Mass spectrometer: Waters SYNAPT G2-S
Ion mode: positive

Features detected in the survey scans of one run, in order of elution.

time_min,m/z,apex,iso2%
5.21,147.031,1.0e2,-
5.21,264.902,1.0e2,-
5.21,184.925,9.9e1,-
5.21,217.860,9.5e1,-
5.23,254.117,3.4e2,-
5.23,276.908,1.6e2,-
5.23,235.169,1.3e2,-
5.23,218.928,1.3e2,-
5.23,237.905,1.2e2,-
5.23,231.121,1.1e2,-
5.23,141.936,9.4e1,-
5.25,121.967,1.7e2,-
5.25,143.959,1.4e2,-
5.25,264.873,1.2e2,-
5.25,322.250,8.5e1,-
5.26,257.098,2.1e2,-
5.26,378.213,1.8e2,-
5.26,259.893,1.7e2,-
5.26,181.931,1.6e2,-
5.26,172.954,1.5e2,-
5.26,272.878,1.2e2,-
5.26,244.936,1.1e2,-
5.26,423.131,1.0e2,-
5.28,340.258,7.0e2,-
5.28,149.940,1.3e2,-
5.28,195.968,1.2e2,-
5.28,156.890,9.5e1,-
5.28,237.940,9.4e1,-
5.28,170.963,8.7e1,-
5.30,362.241,8.0e2,-
5.30,199.151,2.4e2,-
5.30,276.902,1.4e2,-
5.30,234.934,1.3e2,-
5.30,336.860,1.2e2,-
5.30,176.983,1.2e2,-
5.30,223.907,1.1e2,-
5.30,165.991,9.5e1,-
5.33,277.095,6.0e2,-
5.33,231.099,2.6e2,-
5.33,189.001,1.6e2,-
